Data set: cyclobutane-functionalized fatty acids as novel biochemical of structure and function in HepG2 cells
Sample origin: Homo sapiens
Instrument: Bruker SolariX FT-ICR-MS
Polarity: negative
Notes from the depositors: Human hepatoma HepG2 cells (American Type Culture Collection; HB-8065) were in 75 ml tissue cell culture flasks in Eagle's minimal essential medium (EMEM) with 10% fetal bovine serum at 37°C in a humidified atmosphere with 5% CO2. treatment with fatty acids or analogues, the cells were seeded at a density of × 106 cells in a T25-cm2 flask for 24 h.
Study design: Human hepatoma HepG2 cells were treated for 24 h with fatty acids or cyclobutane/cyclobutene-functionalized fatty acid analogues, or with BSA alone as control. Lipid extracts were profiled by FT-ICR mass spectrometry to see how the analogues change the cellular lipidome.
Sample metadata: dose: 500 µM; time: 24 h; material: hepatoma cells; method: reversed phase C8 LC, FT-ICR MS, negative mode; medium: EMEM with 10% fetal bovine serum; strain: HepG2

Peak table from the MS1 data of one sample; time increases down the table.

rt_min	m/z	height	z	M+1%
25.24	814.574	9.7e4	-	-
25.25	687.505	1.3e5	-	-
25.27	838.528	1.1e5	-	-
25.27	369.249	9.3e4	-	-
25.28	774.509	1.1e5	-	-
25.28	287.867	1.0e5	-	-
25.30	147.709	6.5e4	-	-
25.31	1629.010	1.4e5	1	75
25.31	981.098	1.0e5	-	-
25.31	859.667	9.7e4	-	-
25.33	152.912	8.4e4	-	-
25.34	253.514	1.1e5	-	-
25.34	561.479	1.1e5	-	-
25.34	746.494	9.8e4	-	-
25.36	822.520	1.1e5	-	-
25.36	585.463	1.0e5	-	-
25.36	382.257	1.0e5	-	-
25.37	584.515	1.3e5	-	-
25.39	776.503	1.3e5	-	-
25.39	833.492	1.2e5	-	-
25.42	889.580	1.4e5	-	-
25.46	760.513	1.4e5	-	-
25.46	828.558	1.2e5	-	-
25.48	804.536	1.4e5	-	-
25.48	892.564	1.2e5	-	-
25.48	688.456	1.1e5	-	-
25.49	711.562	8.7e4	-	-
25.49	645.437	7.5e4	-	-
25.52	890.534	1.2e5	-	-
25.52	817.536	1.1e5	-	-
25.54	847.567	9.9e4	-	-
25.54	812.559	9.9e4	-	-
25.57	729.490	1.2e5	-	-
25.57	1474.017	1.1e5	-	-
25.57	142.908	6.6e4	-	-
25.58	262.186	7.9e4	-	-
25.60	663.507	1.4e5	-	-
25.60	826.517	8.2e4	-	-
25.61	357.261	1.4e5	2	61
25.61	357.250	7.9e4	-	-
